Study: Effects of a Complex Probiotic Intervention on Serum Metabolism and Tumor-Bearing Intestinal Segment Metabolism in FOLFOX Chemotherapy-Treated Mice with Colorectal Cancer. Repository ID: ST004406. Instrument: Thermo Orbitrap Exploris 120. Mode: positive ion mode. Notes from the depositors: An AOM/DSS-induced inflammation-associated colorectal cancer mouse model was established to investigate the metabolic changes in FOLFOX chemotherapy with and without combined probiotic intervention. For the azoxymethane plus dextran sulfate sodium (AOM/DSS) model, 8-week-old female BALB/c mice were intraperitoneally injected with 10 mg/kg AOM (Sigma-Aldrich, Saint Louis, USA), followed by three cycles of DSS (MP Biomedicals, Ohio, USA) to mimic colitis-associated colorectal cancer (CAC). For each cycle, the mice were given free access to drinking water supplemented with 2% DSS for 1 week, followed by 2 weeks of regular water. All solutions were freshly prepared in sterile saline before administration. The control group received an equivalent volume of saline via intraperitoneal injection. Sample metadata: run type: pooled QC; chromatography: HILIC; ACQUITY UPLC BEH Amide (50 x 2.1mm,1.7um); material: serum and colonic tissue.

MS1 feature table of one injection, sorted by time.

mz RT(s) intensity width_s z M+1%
220.003 271 5.1e5 7 - -
488.258 271 2.8e5 5 - -
446.046 272 3.6e5 5 - -
304.161 272 3.5e5 5 - -
422.978 272 2.6e5 7 - -
605.310 273 1.5e6 4 2 65
1019.120 273 3.0e5 8 - -
556.137 273 5.5e5 4 - -
478.919 273 3.4e5 3 3 83
1019.263 273 2.6e5 5 - -
580.991 273 2.5e5 3 - -
350.066 274 2.2e6 7 1 10
464.081 274 9.2e5 3 - -
754.178 274 7.0e5 4 - -
307.083 274 6.1e5 4 - -
669.079 274 3.9e5 4 - -
368.077 274 3.3e5 9 - -
582.165 274 3.1e5 3 - -
651.114 274 2.9e5 6 - -
389.105 274 2.8e5 11 - -
174.112 274 2.8e5 9 - -
392.114 274 2.5e5 7 - -
635.141 275 9.7e5 5 1 26
763.906 275 6.2e5 3 2 72
681.047 275 4.8e5 3 3 107
509.607 275 3.5e5 3 - -
695.383 275 7.2e5 2 - -
601.334 275 4.6e5 7 1 24
415.135 275 4.5e5 5 - -
433.561 275 2.6e5 3 3 75
185.071 276 2.8e6 3 - -
463.587 276 8.1e5 3 - -
671.044 276 7.5e5 3 3 114
633.693 276 4.4e5 3 - -
315.700 276 2.6e5 3 - -
325.092 277 1.1e6 5 - -
98.985 277 5.3e5 3 - -
455.155 277 5.0e5 5 - -
894.461 277 4.9e5 2 - -
234.087 277 3.0e5 3 - -
394.087 277 1.1e6 4 - -
125.000 277 1.1e6 7 - -
929.989 277 1.0e6 3 - -
347.074 277 8.6e5 7 - -
1046.531 277 3.0e5 3 - -
796.225 277 2.9e5 5 - -
1011.014 277 2.8e5 3 - -
273.174 277 2.6e5 5 - -
185.071 278 3.6e6 5 - -
619.339 278 1.7e6 3 - -
342.017 278 1.5e6 9 - -
86.096 278 7.3e5 11 - -
539.290 278 4.8e5 3 - -
304.098 278 3.6e5 8 - -
1114.462 278 3.0e5 5 - -
908.219 278 3.0e5 3 - -
1114.318 278 2.7e5 5 - -
286.087 279 2.3e6 10 1 11
222.029 279 2.1e6 9 - -
618.354 279 1.1e6 3 3 107
487.098 279 8.8e5 6 - -
326.014 279 6.8e5 11 - -
389.120 279 6.7e5 5 - -
427.107 279 6.4e5 4 - -
499.973 279 2.8e5 10 - -
304.032 279 7.9e5 8 - -
560.286 279 4.9e5 2 - -
352.064 279 3.1e5 11 - -
585.072 279 2.9e5 5 - -
366.053 280 4.8e5 8 - -
204.147 280 4.0e5 20 - -
345.078 281 1.1e6 6 1 14
582.805 281 9.3e5 3 2 53
184.109 281 6.2e5 6 - -
184.093 281 5.4e5 9 - -
264.055 281 5.2e5 9 - -
262.032 281 2.6e5 9 - -
718.040 281 3.5e5 3 - -
655.936 281 3.1e5 3 - -
521.968 281 2.7e5 9 - -
696.355 281 2.5e5 3 - -
375.224 283 1.8e6 3 - -
363.999 283 3.9e5 11 - -
341.988 283 3.0e5 11 - -
437.261 283 2.4e6 3 2 46
478.769 283 2.0e6 5 2 58
340.028 283 1.3e6 15 1 12
442.747 283 7.9e5 3 2 49
425.541 283 3.8e5 3 - -
869.216 283 2.9e5 3 - -
443.965 283 2.8e5 11 - -
357.934 283 2.5e5 17 - -
771.334 283 2.5e5 3 - -
323.697 284 1.2e6 3 - -
203.007 284 2.5e5 51 - -
293.098 285 1.3e6 7 1 14
316.690 285 1.1e6 3 2 22
315.079 285 4.1e5 7 - -
701.723 286 5.7e5 2 - -
627.201 286 3.5e5 3 - -
300.682 287 1.0e6 3 2 27
451.240 287 7.9e5 7 3 74
590.825 287 4.3e5 3 2 76
664.785 287 3.9e5 3 2 58
673.299 287 3.7e5 3 2 74
83.060 287 2.6e6 10 - -
662.693 287 8.2e5 2 3 108
480.777 287 6.9e5 3 2 51
724.384 287 6.7e5 3 - -
116.070 288 2.3e6 37 1 5
133.097 288 1.5e6 22 1 6
346.009 288 6.3e5 9 - -
128.070 288 4.7e5 35 - -
115.086 288 3.7e5 31 - -
358.185 288 3.6e5 6 - -
295.078 288 3.2e5 8 - -
328.695 289 2.8e6 4 2 35
197.101 289 8.7e5 10 - -
213.074 289 2.6e5 7 - -
175.110 289 1.0e6 11 - -
546.806 290 9.7e5 4 2 62
364.872 290 6.1e5 3 3 68
189.134 291 2.8e6 18 1 7
176.116 291 2.1e6 13 1 4
309.165 291 2.8e5 19 - -
130.086 292 2.1e6 11 1 6
301.152 292 1.9e6 3 1 11
84.081 292 7.0e5 14 - -
561.285 292 5.3e5 4 2 65
157.108 292 3.4e5 12 - -
205.154 292 2.9e5 16 - -
364.203 293 1.2e6 3 2 31
169.094 293 4.0e5 10 - -
325.160 293 9.2e5 7 1 14
704.841 293 3.2e5 7 2 84
272.171 294 3.8e5 9 - -
305.186 294 3.6e5 28 - -
751.071 295 4.1e5 3 3 69
185.115 295 6.9e5 7 2 17
110.071 295 5.9e5 32 - -
434.741 295 3.8e5 4 2 59
422.234 295 2.4e5 5 2 52
353.194 295 2.4e5 4 - -
514.292 296 8.8e5 3 2 42
1030.935 296 2.7e5 9 - -
1030.810 296 2.5e5 7 - -
491.762 297 5.6e5 3 2 51
916.277 297 3.6e5 6 3 94
240.110 297 3.6e5 3 - -
427.733 297 2.9e5 5 2 48
161.128 298 2.2e6 5 1 7
260.147 298 4.9e5 3 - -
916.387 298 3.7e5 5 3 89
230.634 298 3.5e5 3 - -
341.218 298 3.4e5 10 - -
385.716 298 3.3e5 3 2 50
427.254 298 2.7e5 5 2 41
484.754 299 3.1e5 2 2 47
273.653 299 2.3e6 3 2 24
233.642 299 4.8e5 6 2 26
175.143 301 1.9e6 9 1 15
193.132 301 2.6e5 5 - -
214.647 302 2.7e5 4 2 23
298.187 303 3.1e5 18 - -
152.070 303 4.9e5 80 - -
323.205 303 4.4e5 4 2 34
179.128 303 3.8e5 5 - -
208.155 303 3.3e5 13 - -
385.244 303 2.8e5 9 3 66
615.350 303 2.6e5 3 2 71
705.392 304 2.9e5 3 3 107
186.123 304 2.7e5 8 - -
243.157 305 6.6e5 4 2 21
316.198 305 3.3e5 4 - -
294.682 305 2.8e5 6 2 25
259.176 306 2.6e5 5 - -
151.061 307 3.7e5 79 - -
226.180 307 3.4e5 38 1 16
185.128 307 2.8e5 6 - -
188.176 307 1.1e6 36 1 10
251.166 308 5.6e5 6 2 19
106.086 308 3.4e5 40 - -
308.187 308 3.0e5 6 2 35
74.060 309 4.5e5 35 - -
279.677 309 3.4e5 6 2 23
151.625 310 3.2e6 6 2 16
228.196 310 5.6e5 36 1 13
288.253 310 2.9e5 25 - -
123.055 310 2.7e5 32 - -
179.117 310 4.4e5 46 1 11
104.070 311 5.5e5 39 - -
262.907 311 3.6e5 24 - -
278.880 311 3.1e5 35 - -
122.081 312 1.1e6 40 - -
300.891 312 3.0e5 19 - -
125.107 312 3.0e5 29 - -
144.982 312 1.3e6 29 - -
165.102 312 2.5e5 61 - -
97.076 313 1.4e6 34 1 6
142.948 313 7.9e5 28 - -
158.922 313 5.0e5 25 - -
220.925 314 4.0e5 17 - -
111.091 314 3.5e5 35 - -
164.930 314 3.5e5 28 - -
165.138 314 2.6e5 20 - -
159.168 314 3.3e5 41 - -
146.980 315 6.7e5 44 1 5
236.899 316 2.4e5 16 - -
120.081 317 4.5e5 23 - -
137.107 317 3.0e5 21 - -
72.081 317 6.0e5 49 1 5
89.107 317 4.8e5 42 - -
180.904 317 3.1e5 24 - -
177.138 317 2.5e5 22 - -
146.165 322 5.3e5 19 1 7
130.159 327 9.9e5 14 1 8
74.096 338 1.8e6 15 - -
107.967 338 1.2e6 22 - -
74.096 343 2.7e6 7 - -
107.967 347 1.3e6 9 - -
123.941 347 8.2e5 25 - -
139.915 347 6.0e5 20 - -
104.107 351 9.4e5 7 - -
102.128 354 1.4e6 5 - -
88.112 354 8.1e5 22 - -
